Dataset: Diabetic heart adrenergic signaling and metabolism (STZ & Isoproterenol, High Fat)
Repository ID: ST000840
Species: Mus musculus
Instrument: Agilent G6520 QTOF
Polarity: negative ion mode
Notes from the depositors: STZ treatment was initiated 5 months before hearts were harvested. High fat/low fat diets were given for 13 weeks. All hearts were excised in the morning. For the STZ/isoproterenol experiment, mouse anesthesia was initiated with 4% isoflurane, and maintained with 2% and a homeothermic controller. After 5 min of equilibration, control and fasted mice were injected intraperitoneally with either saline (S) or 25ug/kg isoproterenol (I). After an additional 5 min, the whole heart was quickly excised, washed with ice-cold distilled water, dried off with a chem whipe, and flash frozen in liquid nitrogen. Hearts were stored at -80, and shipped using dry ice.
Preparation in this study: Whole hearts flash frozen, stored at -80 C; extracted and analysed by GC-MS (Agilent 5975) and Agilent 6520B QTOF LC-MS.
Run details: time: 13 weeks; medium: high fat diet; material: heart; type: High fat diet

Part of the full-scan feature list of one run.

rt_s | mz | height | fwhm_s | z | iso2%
836 | 509.991 | 2.4e3 | 7 | - | -
836 | 134.885 | 1.8e3 | 21 | - | -
836 | 488.009 | 1.5e3 | 8 | - | -
836 | 718.932 | 8.6e2 | 7 | - | -
837 | 394.931 | 2.2e3 | 9 | - | -
837 | 531.972 | 1.4e3 | 8 | - | -
837 | 770.911 | 8.5e2 | 5 | - | -
838 | 539.981 | 3.4e3 | 8 | 1 | 28
838 | 323.029 | 2.3e3 | 7 | - | -
838 | 545.987 | 1.4e3 | 8 | - | -
838 | 282.237 | 1.3e3 | 22 | - | -
839 | 561.963 | 2.6e3 | 6 | 1 | -
839 | 524.006 | 2.1e3 | 8 | - | -
839 | 599.918 | 1.5e3 | 6 | - | -
839 | 583.944 | 1.2e3 | 8 | - | -
839 | 130.029 | 1.1e3 | 12 | - | -
839 | 991.916 | 9.4e2 | 192 | - | -
839 | 768.947 | 8.5e2 | 6 | - | -
840 | 184.993 | 3.8e3 | 15 | - | -
841 | 337.045 | 4.4e3 | 10 | 1 | -
841 | 979.601 | 9.0e2 | 11 | - | -
842 | 203.992 | 4.5e3 | 12 | - | -
842 | 591.950 | 3.5e3 | 9 | 1 | 36
842 | 553.995 | 3.0e3 | 8 | - | -
842 | 597.957 | 2.1e3 | 9 | - | -
842 | 629.906 | 1.7e3 | 9 | 1 | -
843 | 219.965 | 4.4e3 | 13 | - | -
843 | 613.929 | 3.2e3 | 9 | 1 | 40
843 | 560.003 | 2.7e3 | 8 | 1 | -
843 | 221.962 | 1.8e3 | 16 | - | -
843 | 538.019 | 1.5e3 | 10 | 1 | -
844 | 223.981 | 3.6e3 | 16 | - | -
844 | 437.054 | 2.0e3 | 40 | - | -
844 | 225.972 | 1.0e3 | 10 | - | -
844 | 687.861 | 9.5e2 | 10 | - | -
844 | 482.875 | 9.4e2 | 10 | - | -
844 | 145.087 | 9.2e2 | 9 | - | -
845 | 281.962 | 2.1e3 | 19 | - | -
845 | 464.904 | 1.9e3 | 12 | 1 | 54
845 | 265.989 | 1.9e3 | 14 | - | -
845 | 205.989 | 1.6e3 | 11 | - | -
845 | 480.879 | 1.3e3 | 12 | - | -
845 | 798.933 | 1.1e3 | 8 | - | -
845 | 448.932 | 9.7e2 | 10 | - | -
846 | 241.948 | 4.6e3 | 14 | 1 | 41
846 | 321.898 | 3.2e3 | 13 | - | -
846 | 259.917 | 2.6e3 | 19 | - | -
846 | 297.910 | 1.2e3 | 11 | - | -
846 | 313.883 | 1.0e3 | 13 | - | -
846 | 446.936 | 8.8e2 | 12 | - | -
846 | 323.897 | 8.4e2 | 10 | - | -
848 | 289.951 | 1.3e3 | 10 | - | -
848 | 361.889 | 1.1e3 | 7 | - | -
848 | 315.880 | 1.0e3 | 10 | - | -
848 | 208.007 | 1.0e3 | 9 | - | -
849 | 305.924 | 3.2e3 | 12 | - | -
852 | 188.892 | 8.8e2 | 35 | - | -
853 | 145.086 | 1.0e3 | 28 | - | -
854 | 60.988 | 1.7e3 | 57 | - | -
854 | 196.909 | 8.6e2 | 21 | - | -
855 | 108.894 | 2.0e3 | 54 | - | -
855 | 489.255 | 9.6e2 | 11 | - | -
856 | 154.905 | 4.4e3 | 70 | - | -
856 | 276.838 | 2.1e3 | 39 | - | -
856 | 222.874 | 1.1e3 | 18 | - | -
856 | 198.005 | 9.8e2 | 9 | - | -
857 | 160.051 | 2.3e3 | 8 | - | -
857 | 418.049 | 1.6e3 | 35 | - | -
857 | 156.903 | 1.6e3 | 31 | - | -
857 | 461.250 | 1.0e3 | 22 | - | -
858 | 441.113 | 2.0e3 | 130 | - | -
858 | 294.806 | 1.9e3 | 50 | - | -
858 | 358.782 | 1.3e3 | 34 | - | -
858 | 342.808 | 9.9e2 | 52 | - | -
859 | 114.971 | 1.0e3 | 39 | - | -
859 | 352.766 | 8.6e2 | 36 | - | -
860 | 523.054 | 1.3e3 | 11 | - | -
860 | 959.930 | 1.0e3 | 11 | - | -
860 | 503.252 | 8.5e2 | 54 | - | -
861 | 525.036 | 2.1e3 | 10 | 1 | -
861 | 116.955 | 1.7e3 | 30 | - | -
861 | 110.891 | 1.5e3 | 42 | - | -
861 | 433.276 | 1.4e3 | 21 | - | -
861 | 310.778 | 1.1e3 | 26 | - | -
862 | 428.006 | 4.1e3 | 10 | - | -
862 | 487.078 | 2.7e3 | 10 | 1 | -
862 | 238.847 | 1.6e3 | 41 | - | -
862 | 292.812 | 1.5e3 | 41 | - | -
863 | 577.984 | 2.2e3 | 9 | 1 | -
863 | 134.883 | 9.9e2 | 15 | - | -
863 | 562.010 | 9.2e2 | 9 | - | -
863 | 420.046 | 8.9e2 | 32 | - | -
864 | 278.831 | 1.2e3 | 14 | - | -
864 | 662.074 | 9.2e2 | 13 | 1 | -
865 | 145.047 | 9.4e2 | 7 | - | -
869 | 222.873 | 1.1e3 | 34 | - | -
869 | 212.863 | 1.1e3 | 26 | - | -
870 | 260.866 | 1.2e3 | 56 | - | -
871 | 156.907 | 1.1e3 | 13 | - | -
871 | 198.941 | 9.9e2 | 37 | - | -
872 | 443.108 | 1.2e3 | 29 | - | -
872 | 172.990 | 9.3e2 | 7 | - | -
872 | 253.035 | 8.8e2 | 11 | - | -
873 | 258.906 | 1.1e3 | 18 | - | -
874 | 582.164 | 1.0e3 | 9 | 1 | -
875 | 381.073 | 1.2e3 | 20 | - | -
879 | 204.901 | 2.8e3 | 85 | - | -
881 | 210.988 | 9.5e2 | 10 | - | -
882 | 278.834 | 1.3e3 | 39 | - | -
882 | 72.964 | 1.2e3 | 67 | - | -
887 | 828.958 | 1.4e3 | 347 | - | -
889 | 1112.945 | 8.6e2 | 48 | - | -
889 | 358.785 | 8.5e2 | 7 | - | -
890 | 358.781 | 8.6e2 | 22 | - | -
891 | 156.905 | 1.2e3 | 6 | - | -
892 | 282.235 | 1.0e3 | 46 | - | -
894 | 959.938 | 1.1e3 | 147 | - | -
895 | 245.073 | 4.3e3 | 12 | 1 | -
897 | 399.013 | 1.5e3 | 12 | - | -
897 | 180.940 | 9.2e2 | 70 | - | -
898 | 433.274 | 1.7e3 | 53 | - | -
900 | 156.903 | 1.3e3 | 9 | - | -
900 | 325.011 | 1.1e3 | 33 | - | -
900 | 461.259 | 1.0e3 | 17 | - | -
900 | 938.964 | 9.1e2 | 565 | - | -
900 | 443.112 | 9.1e2 | 49 | - | -
900 | 247.032 | 8.8e2 | 7 | - | -
902 | 276.975 | 2.0e3 | 11 | - | -
902 | 447.251 | 8.4e2 | 49 | - | -
903 | 116.952 | 1.7e3 | 80 | - | -
904 | 261.002 | 9.8e2 | 7 | - | -
909 | 258.026 | 1.1e3 | 11 | - | -
910 | 145.050 | 9.0e2 | 23 | - | -
911 | 154.928 | 3.4e3 | 27 | - | -
911 | 345.072 | 1.1e3 | 41 | - | -
914 | 122.959 | 1.1e3 | 77 | - | -
916 | 447.253 | 8.9e2 | 14 | - | -
918 | 272.040 | 2.3e3 | 8 | - | -
918 | 132.928 | 1.2e3 | 41 | - | -
918 | 256.222 | 1.0e3 | 24 | - | -
919 | 170.994 | 8.4e2 | 13 | - | -
920 | 289.099 | 2.6e3 | 11 | - | -
921 | 467.014 | 1.9e3 | 11 | 1 | -
921 | 222.873 | 9.8e2 | 22 | - | -
922 | 518.962 | 9.1e2 | 10 | - | -
923 | 520.952 | 1.1e3 | 7 | - | -
924 | 482.988 | 2.7e3 | 12 | 1 | 13
924 | 959.934 | 8.8e2 | 8 | - | -
926 | 258.906 | 1.1e3 | 37 | - | -
927 | 345.067 | 1.3e3 | 9 | 1 | -
929 | 145.051 | 1.1e3 | 28 | - | -
930 | 515.265 | 1.3e3 | 27 | - | -
931 | 501.244 | 1.1e3 | 27 | - | -
931 | 447.249 | 9.5e2 | 7 | - | -
932 | 329.054 | 1.0e3 | 11 | - | -
932 | 517.254 | 8.8e2 | 30 | 1 | -
933 | 472.229 | 1.0e3 | 52 | - | -
934 | 487.261 | 2.7e3 | 241 | - | -
934 | 346.012 | 1.7e3 | 18 | - | -
934 | 473.252 | 8.4e2 | 42 | - | -
935 | 489.255 | 2.0e3 | 135 | - | -
935 | 365.997 | 1.6e3 | 30 | - | -
935 | 167.024 | 1.2e3 | 7 | - | -
936 | 122.972 | 3.0e3 | 19 | - | -
936 | 345.069 | 1.7e3 | 8 | - | -
936 | 134.885 | 1.4e3 | 118 | - | -
936 | 503.251 | 1.3e3 | 49 | - | -
936 | 401.972 | 1.2e3 | 21 | - | -
937 | 242.068 | 2.6e3 | 8 | - | -
937 | 78.953 | 2.1e3 | 21 | - | -
937 | 143.036 | 1.8e3 | 26 | - | -
937 | 218.022 | 1.0e3 | 10 | - | -
937 | 513.277 | 9.9e2 | 10 | - | -
938 | 96.962 | 3.0e3 | 21 | - | -
938 | 470.235 | 1.6e3 | 129 | - | -
938 | 95.955 | 1.4e3 | 13 | - | -
938 | 244.044 | 1.2e3 | 20 | - | -
939 | 381.970 | 1.3e3 | 31 | - | -
939 | 403.962 | 1.1e3 | 22 | - | -
939 | 288.052 | 1.0e3 | 34 | - | -
940 | 182.047 | 4.2e3 | 20 | - | -
940 | 488.259 | 1.0e3 | 28 | - | -
940 | 529.267 | 1.0e3 | 27 | - | -
940 | 444.217 | 8.7e2 | 42 | - | -
941 | 513.273 | 1.2e3 | 18 | - | -
941 | 254.062 | 1.2e3 | 22 | - | -
942 | 167.027 | 1.4e3 | 15 | - | -
942 | 228.085 | 1.0e3 | 18 | - | -
942 | 177.023 | 8.6e2 | 25 | - | -
944 | 236.850 | 1.7e3 | 12 | - | -
944 | 309.059 | 9.8e2 | 13 | - | -
946 | 329.055 | 1.0e3 | 13 | - | -
946 | 145.054 | 9.9e2 | 15 | - | -
947 | 280.221 | 1.1e3 | 123 | - | -
948 | 274.039 | 1.2e3 | 109 | - | -
950 | 447.254 | 9.8e2 | 65 | - | -
951 | 122.970 | 1.5e3 | 8 | - | -
953 | 444.224 | 1.0e3 | 7 | - | -
953 | 256.222 | 1.0e3 | 69 | - | -
953 | 145.051 | 1.0e3 | 28 | - | -
954 | 122.966 | 1.4e3 | 11 | - | -
956 | 116.951 | 1.2e3 | 44 | - | -
958 | 249.023 | 9.6e2 | 24 | - | -
959 | 463.247 | 1.0e3 | 17 | - | -
964 | 503.248 | 8.6e2 | 6 | - | -
965 | 714.136 | 2.8e3 | 15 | 1 | -
970 | 488.255 | 9.6e2 | 8 | - | -
971 | 282.237 | 1.0e3 | 37 | - | -
971 | 463.256 | 8.3e2 | 14 | - | -
972 | 247.028 | 2.2e3 | 180 | - | -
972 | 501.243 | 8.8e2 | 67 | - | -
973 | 161.983 | 1.3e3 | 13 | - | -
973 | 233.913 | 1.2e3 | 17 | - | -
973 | 197.956 | 1.1e3 | 12 | - | -
973 | 503.252 | 1.1e3 | 18 | - | -
973 | 513.273 | 9.3e2 | 15 | - | -
974 | 177.956 | 1.4e3 | 10 | - | -
975 | 78.953 | 2.7e3 | 13 | - | -
975 | 444.219 | 9.4e2 | 23 | - | -
976 | 461.252 | 1.6e3 | 97 | - | -
976 | 603.935 | 1.2e3 | 180 | - | -
976 | 249.023 | 9.7e2 | 12 | - | -
977 | 194.896 | 1.0e3 | 22 | - | -
980 | 345.073 | 1.6e3 | 15 | - | -
980 | 280.219 | 8.7e2 | 15 | - | -
984 | 288.894 | 1.3e3 | 21 | - | -
984 | 249.019 | 8.5e2 | 17 | - | -
986 | 581.342 | 8.5e2 | 44 | - | -
987 | 390.233 | 8.3e2 | 32 | - | -
992 | 327.005 | 9.8e2 | 60 | - | -
994 | 463.252 | 8.9e2 | 41 | - | -
996 | 198.942 | 1.4e3 | 72 | - | -
997 | 714.136 | 4.7e3 | 16 | - | -
997 | 503.251 | 9.3e2 | 18 | - | -
997 | 513.268 | 9.2e2 | 16 | - | -
999 | 280.220 | 1.1e3 | 10 | - | -
1000 | 715.140 | 1.4e3 | 16 | - | -
1001 | 274.037 | 1.3e3 | 11 | - | -
1001 | 515.264 | 1.1e3 | 72 | - | -
1001 | 292.876 | 1.0e3 | 26 | - | -
1003 | 280.222 | 1.0e3 | 45 | - | -
1003 | 214.903 | 9.0e2 | 60 | - | -
1004 | 122.960 | 1.6e3 | 172 | - | -
1004 | 488.262 | 9.5e2 | 8 | - | -
1009 | 141.006 | 8.7e2 | 83 | - | -
1011 | 249.022 | 1.1e3 | 30 | - | -
1013 | 288.896 | 1.7e3 | 7 | - | -
1015 | 434.276 | 1.1e3 | 127 | - | -
1015 | 581.348 | 8.7e2 | 9 | - | -
1016 | 390.236 | 9.5e2 | 8 | - | -
1019 | 268.884 | 8.9e2 | 11 | - | -
1020 | 461.256 | 1.3e3 | 8 | - | -
1020 | 274.038 | 1.2e3 | 85 | - | -
1021 | 325.008 | 2.0e3 | 197 | - | -
1021 | 488.258 | 9.7e2 | 59 | - | -
1021 | 463.247 | 8.8e2 | 23 | - | -
1022 | 449.270 | 1.1e3 | 113 | - | -
1024 | 196.892 | 9.7e2 | 21 | - | -
1027 | 470.235 | 1.1e3 | 41 | - | -
1028 | 447.253 | 1.0e3 | 46 | - | -
1029 | 248.961 | 9.3e2 | 18 | - | -
1029 | 308.060 | 8.6e2 | 28 | - | -
1030 | 174.944 | 9.3e2 | 64 | - | -
1033 | 325.010 | 1.8e3 | 12 | - | -
1033 | 603.935 | 1.3e3 | 170 | - | -
1034 | 116.948 | 1.4e3 | 39 | - | -
1034 | 214.903 | 1.1e3 | 16 | - | -
1035 | 156.933 | 1.1e3 | 53 | - | -
1036 | 390.234 | 9.2e2 | 21 | - | -
1038 | 344.015 | 8.5e2 | 14 | - | -
1041 | 196.892 | 1.0e3 | 26 | - | -
1043 | 327.002 | 8.7e2 | 19 | - | -
1044 | 463.251 | 9.5e2 | 29 | - | -
1050 | 503.253 | 8.6e2 | 37 | - | -
1051 | 447.251 | 1.0e3 | 22 | - | -
1052 | 272.871 | 9.4e2 | 13 | - | -
1053 | 268.885 | 8.3e2 | 33 | - | -
1054 | 461.252 | 2.0e3 | 128 | - | -
1056 | 116.950 | 1.4e3 | 12 | - | -
1058 | 214.902 | 1.7e3 | 55 | - | -
1058 | 116.946 | 1.6e3 | 40 | - | -
1058 | 194.898 | 1.4e3 | 66 | - | -
1064 | 503.254 | 9.1e2 | 94 | - | -
1064 | 435.264 | 8.3e2 | 37 | - | -
1072 | 247.030 | 1.0e3 | 9 | - | -
1073 | 603.929 | 1.2e3 | 9 | - | -
1075 | 488.255 | 9.0e2 | 9 | - | -
1075 | 390.233 | 8.5e2 | 39 | - | -
1077 | 203.054 | 1.4e3 | 21 | - | -
1078 | 463.251 | 1.0e3 | 27 | - | -
1078 | 280.221 | 9.5e2 | 42 | - | -
1080 | 262.993 | 9.5e2 | 35 | - | -
1081 | 217.070 | 2.2e3 | 17 | - | -
1081 | 116.949 | 1.3e3 | 52 | - | -
1081 | 134.887 | 9.8e2 | 11 | - | -
1086 | 447.253 | 1.0e3 | 85 | 1 | -
1087 | 208.922 | 4.6e3 | 117 | - | -
1088 | 287.896 | 1.4e3 | 68 | - | -
1088 | 282.234 | 8.3e2 | 21 | - | -
1090 | 258.907 | 2.6e3 | 95 | - | -
1090 | 156.935 | 1.1e3 | 36 | - | -
1090 | 217.074 | 1.1e3 | 6 | - | -
1091 | 229.070 | 1.9e3 | 35 | - | -
1091 | 447.041 | 1.5e3 | 14 | - | -
1091 | 463.018 | 9.6e2 | 16 | - | -
1091 | 304.046 | 8.6e2 | 20 | - | -
1094 | 252.040 | 2.8e3 | 9 | - | -
1094 | 194.897 | 1.6e3 | 30 | - | -
1095 | 253.035 | 3.1e3 | 24 | - | -
1095 | 231.086 | 1.6e3 | 12 | - | -
1095 | 489.257 | 1.2e3 | 50 | - | -
1096 | 292.876 | 2.5e3 | 78 | - | -
1097 | 174.945 | 1.2e3 | 40 | - | -
1098 | 245.100 | 2.4e3 | 24 | - | -
1098 | 210.918 | 2.3e3 | 131 | - | -
1099 | 173.946 | 1.2e3 | 114 | - | -
1099 | 607.260 | 8.4e2 | 28 | - | -
1100 | 288.894 | 3.8e3 | 96 | - | -
1100 | 433.276 | 3.0e3 | 281 | - | -
1100 | 364.871 | 1.4e3 | 79 | - | -
1101 | 231.084 | 1.8e3 | 14 | - | -
1101 | 214.902 | 1.7e3 | 45 | - | -
1101 | 449.269 | 1.0e3 | 104 | - | -
1101 | 177.022 | 9.9e2 | 13 | - | -
1102 | 259.113 | 1.1e3 | 15 | - | -
1103 | 319.065 | 3.1e3 | 22 | - | -
1103 | 320.061 | 1.7e3 | 16 | - | -
1103 | 233.020 | 1.4e3 | 5 | - | -
1103 | 463.245 | 9.0e2 | 8 | - | -
1104 | 194.895 | 1.4e3 | 11 | - | -
1104 | 357.088 | 1.1e3 | 10 | - | -
1105 | 112.980 | 2.9e3 | 9 | - | -
1105 | 329.015 | 1.4e3 | 14 | - | -
1105 | 434.277 | 9.7e2 | 80 | - | -
1105 | 177.024 | 9.4e2 | 16 | - | -
1106 | 234.909 | 2.8e3 | 98 | - | -
1106 | 340.043 | 1.1e3 | 15 | - | -
1107 | 325.010 | 1.3e3 | 26 | - | -
1108 | 310.885 | 1.6e3 | 86 | 1 | -
1108 | 194.900 | 1.2e3 | 12 | - | -
1108 | 579.226 | 1.2e3 | 12 | 1 | -
1109 | 233.911 | 3.2e3 | 105 | - | -
1111 | 407.261 | 2.8e3 | 227 | - | -
1111 | 309.086 | 2.2e3 | 14 | - | -
1111 | 377.123 | 8.9e2 | 7 | - | -
1112 | 268.887 | 1.1e3 | 72 | - | -
1112 | 229.069 | 1.0e3 | 7 | - | -
1112 | 345.080 | 9.7e2 | 16 | - | -
1113 | 196.892 | 1.4e3 | 71 | - | -
1113 | 581.339 | 8.3e2 | 83 | - | -
1114 | 245.090 | 1.4e3 | 9 | - | -
1115 | 136.927 | 2.2e3 | 152 | - | -
1116 | 581.242 | 1.8e3 | 23 | 1 | -
1117 | 188.045 | 4.3e3 | 8 | - | -
1117 | 233.063 | 2.5e3 | 20 | - | -
1117 | 488.264 | 8.5e2 | 30 | - | -
1120 | 218.055 | 3.6e3 | 9 | 1 | -
1120 | 71.008 | 3.1e3 | 7 | - | -
1120 | 408.263 | 9.1e2 | 42 | - | -
1121 | 322.031 | 1.2e3 | 8 | - | -
1121 | 635.100 | 1.1e3 | 8 | 1 | -
1121 | 312.890 | 8.3e2 | 23 | - | -
1122 | 322.028 | 1.5e3 | 12 | - | -
1122 | 145.049 | 9.0e2 | 21 | - | -
1123 | 203.046 | 4.7e3 | 7 | - | -
1124 | 114.011 | 2.2e3 | 8 | - | -
1124 | 461.251 | 1.7e3 | 52 | - | -
1124 | 156.020 | 1.5e3 | 9 | - | -
1125 | 88.033 | 1.8e3 | 8 | - | -
1125 | 261.044 | 1.6e3 | 7 | - | -
1125 | 336.884 | 1.1e3 | 8 | - | -
1125 | 112.035 | 9.0e2 | 9 | - | -
1127 | 161.036 | 1.8e3 | 8 | - | -
1127 | 630.103 | 8.8e2 | 9 | - | -
1128 | 644.003 | 2.9e3 | 10 | 1 | -
1128 | 310.885 | 1.1e3 | 9 | - | -
1128 | 280.221 | 9.3e2 | 102 | - | -
1129 | 200.045 | 1.4e3 | 6 | - | -
1130 | 145.042 | 2.9e3 | 6 | - | -
1130 | 126.047 | 2.4e3 | 7 | - | -
1130 | 328.964 | 2.1e3 | 5 | - | -
1130 | 408.261 | 8.4e2 | 25 | - | -
1131 | 82.060 | 4.0e3 | 7 | - | -
1131 | 250.990 | 2.3e3 | 9 | - | -
1131 | 103.032 | 2.1e3 | 7 | - | -
1131 | 477.057 | 1.2e3 | 10 | - | -
1131 | 564.040 | 1.1e3 | 11 | - | -
1132 | 536.046 | 1.7e3 | 13 | - | -
1132 | 379.055 | 1.4e3 | 12 | - | -
1132 | 357.073 | 1.2e3 | 11 | - | -
1132 | 131.026 | 9.0e2 | 6 | - | -
1133 | 211.047 | 1.2e3 | 6 | - | -
1135 | 187.086 | 4.0e3 | 7 | - | -
1135 | 117.009 | 2.0e3 | 7 | - | -
1135 | 288.026 | 1.5e3 | 5 | - | -
1135 | 290.024 | 1.1e3 | 5 | - | -
1137 | 300.034 | 4.0e3 | 11 | - | -
1137 | 235.978 | 3.3e3 | 20 | - | -
1137 | 238.978 | 1.5e3 | 15 | - | -
1137 | 157.002 | 1.5e3 | 10 | - | -
